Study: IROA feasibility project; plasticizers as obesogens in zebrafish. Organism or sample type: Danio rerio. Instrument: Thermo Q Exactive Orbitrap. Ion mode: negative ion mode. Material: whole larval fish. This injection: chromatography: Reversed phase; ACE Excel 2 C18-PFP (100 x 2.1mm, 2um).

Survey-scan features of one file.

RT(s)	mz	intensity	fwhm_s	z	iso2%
38	383.923	3.3e4	1	-	-
38	167.991	3.3e4	3	-	-
38	618.994	3.2e4	1	-	-
38	474.895	3.1e4	3	-	-
38	250.942	2.9e4	3	-	-
38	322.914	2.5e4	1	-	-
38	470.925	2.4e4	3	-	-
38	417.047	1.5e5	2	1	-
38	238.931	1.5e5	3	-	-
38	114.936	1.3e5	2	-	-
38	553.021	1.1e5	2	1	-
38	621.007	9.8e4	2	-	-
38	688.999	8.2e4	2	-	-
38	378.888	7.8e4	3	-	-
38	116.934	5.3e4	2	-	-
38	558.880	5.3e4	3	-	-
38	356.907	4.8e4	4	-	-
38	380.928	4.2e4	3	-	-
38	582.849	3.5e4	1	-	-
38	824.969	3.3e4	1	-	-
38	129.976	3.3e4	3	-	-
38	624.825	2.4e4	2	-	-
38	142.996	2.3e4	3	-	-
38	654.867	1.1e5	2	1	-
38	722.860	8.1e4	2	-	-
38	704.967	5.9e4	2	-	-
38	292.951	4.7e4	3	-	-
38	510.881	4.5e4	2	-	-
38	720.841	4.5e4	2	-	-
38	788.826	3.9e4	2	-	-
38	858.834	3.2e4	1	-	-
38	113.981	3.2e4	3	-	-
38	453.855	3.1e4	1	-	-
38	692.832	2.7e4	1	-	-
38	512.845	2.6e4	1	-	-
38	603.859	2.6e4	1	-	-
38	445.869	2.4e4	1	-	-
38	776.820	2.3e4	2	-	-
38	758.870	2.2e4	1	-	-
38	940.777	2.1e4	1	-	-
38	289.951	2.1e4	2	-	-
39	586.880	1.6e5	2	1	-
39	448.892	1.5e5	2	-	-
39	485.037	1.2e5	2	1	-
39	446.875	1.1e5	2	-	-
39	516.877	1.0e5	3	-	-
39	584.867	9.0e4	2	-	-
39	155.991	8.7e4	3	-	-
39	860.843	8.3e4	2	-	-
39	790.843	7.6e4	2	-	-
39	804.805	6.9e4	1	-	-
39	514.859	6.7e4	2	-	-
39	490.864	6.2e4	2	-	-
39	442.894	6.1e4	3	-	-
39	652.852	5.8e4	2	-	-
39	698.867	5.4e4	1	-	-
39	636.985	5.3e4	2	-	-
39	756.979	5.1e4	1	-	-
39	462.850	5.0e4	2	-	-
39	928.836	4.8e4	1	-	-
39	578.870	3.4e4	2	-	-
39	646.857	2.9e4	2	-	-
39	195.986	2.9e4	1	-	-
39	260.903	2.2e4	2	-	-
39	663.867	2.2e4	1	-	-
39	323.959	2.1e4	2	-	-
39	792.856	1.5e5	2	1	-
39	876.826	1.2e5	1	1	-
39	738.835	1.0e5	2	1	-
39	782.833	7.6e4	1	1	-
39	766.854	7.3e4	1	-	-
39	748.830	5.5e4	1	-	-
39	732.862	5.0e4	1	-	-
39	850.811	4.9e4	1	-	-
39	530.835	4.8e4	2	-	-
39	394.892	4.5e4	3	-	-
39	822.793	4.4e4	1	-	-
39	568.994	4.4e4	2	-	-
39	834.844	4.2e4	1	-	-
39	910.819	4.1e4	1	-	-
39	506.840	3.4e4	2	-	-
39	365.034	3.0e4	2	-	-
39	840.951	2.9e4	1	-	-
39	596.840	2.7e4	1	-	-
39	225.966	2.5e4	3	-	-
39	694.878	2.3e4	2	-	-
39	534.868	1.4e5	2	-	-
39	398.894	1.3e5	2	-	-
39	348.895	1.2e5	2	-	-
39	670.843	1.2e5	2	1	-
39	602.856	1.2e5	2	-	-
39	824.812	1.2e5	1	1	24
39	306.907	1.0e5	2	-	-
39	157.979	9.9e4	3	-	-
39	944.813	8.1e4	1	-	-
39	806.821	6.8e4	1	1	-
39	532.853	6.3e4	2	-	-
39	774.843	6.2e4	1	-	-
39	600.839	6.0e4	2	-	-
39	892.803	5.6e4	1	-	-
39	394.863	5.3e4	2	-	-
39	501.009	4.8e4	2	-	-
39	842.830	4.8e4	1	-	-
39	884.811	4.8e4	1	-	-
39	800.846	4.6e4	1	-	-
39	760.848	4.5e4	3	-	-
39	736.809	4.5e4	2	-	-
39	706.854	4.4e4	1	-	-
39	433.022	4.3e4	2	-	-
39	550.843	4.1e4	2	-	-
39	328.890	3.8e4	2	-	-
39	890.780	3.5e4	1	-	-
39	816.815	3.2e4	1	-	-
39	815.809	2.8e4	1	-	-
39	958.766	2.6e4	1	-	-
39	756.822	1.5e5	1	-	-
39	416.882	1.5e5	2	-	-
39	464.865	8.2e4	2	-	-
39	280.908	7.5e4	2	-	-
39	199.981	7.1e4	3	-	-
39	418.883	6.2e4	2	-	-
39	892.789	6.0e4	1	-	-
39	172.949	6.0e4	3	-	-
39	140.980	6.0e4	3	-	-
39	686.817	5.7e4	2	-	-
39	668.827	5.4e4	2	-	-
39	754.801	5.2e4	1	-	-
39	618.825	4.8e4	2	-	-
39	874.806	4.8e4	2	-	-
39	736.816	4.7e4	2	-	-
39	960.783	4.7e4	1	-	-
39	568.832	4.3e4	1	-	-
39	714.836	4.2e4	2	-	-
39	486.870	4.2e4	2	-	-
39	482.856	4.0e4	2	-	-
39	942.791	4.0e4	1	-	-
39	500.844	3.7e4	1	-	-
39	300.974	3.6e4	2	-	-
39	840.778	3.6e4	1	-	-
39	636.819	3.3e4	2	-	-
39	598.821	3.3e4	1	-	-
39	97.011	2.9e4	2	-	-
39	206.952	2.8e4	3	-	-
39	278.892	2.8e4	2	-	-
39	480.840	2.4e4	1	-	-
39	548.825	2.1e4	2	-	-
39	328.916	1.0e5	3	-	-
39	396.876	1.0e5	2	-	-
39	89.075	9.1e4	2	-	-
39	704.805	5.6e4	1	-	-
39	772.791	4.3e4	1	-	-
39	574.850	3.0e4	2	-	-
39	274.940	2.7e4	3	-	-
39	412.851	2.6e4	1	-	-
39	616.813	2.3e4	1	-	-
40	350.899	1.1e5	2	-	-
40	374.895	7.8e4	1	-	-
40	462.879	7.4e4	3	-	-
40	270.889	7.1e4	1	-	-
40	312.020	6.9e4	1	-	-
40	426.011	6.4e4	1	-	-
40	493.999	4.9e4	1	-	-
40	561.985	4.4e4	1	-	-
40	594.857	4.0e4	1	-	-
40	680.822	3.2e4	2	-	-
40	414.867	3.0e4	2	-	-
40	662.838	2.9e4	1	-	-
40	509.972	2.9e4	1	-	-
40	629.976	2.8e4	1	-	-
40	373.997	2.3e4	1	-	-
40	358.025	1.1e5	1	-	-
40	88.899	7.5e4	1	-	-
40	380.006	5.3e4	1	-	-
40	334.027	3.6e4	1	-	-
40	395.981	2.3e4	1	-	-
40	458.889	9.0e4	1	-	-
40	244.031	5.3e4	1	-	-
40	526.875	4.7e4	1	-	-
40	394.996	3.3e4	1	-	-
40	356.008	3.1e4	1	-	-
40	511.959	2.9e4	1	-	-
40	327.992	2.5e4	1	-	-
40	202.903	2.4e4	1	-	-
40	524.858	2.2e4	1	-	-
40	78.958	1.5e5	1	-	-
40	240.010	1.4e5	1	-	-
40	270.902	1.2e5	1	-	-
40	338.889	1.2e5	1	-	-
40	307.997	1.1e5	1	-	-
40	375.984	8.1e4	1	-	-
40	207.999	7.6e4	1	-	-
40	186.938	7.3e4	1	-	-
40	366.903	7.2e4	1	-	-
40	300.931	7.0e4	1	-	-
40	176.044	6.1e4	1	-	-
40	142.012	5.2e4	1	-	-
40	377.065	4.9e4	1	-	-
40	187.996	3.4e4	1	-	-
40	238.023	3.1e4	1	-	-
40	454.879	2.7e4	1	-	-
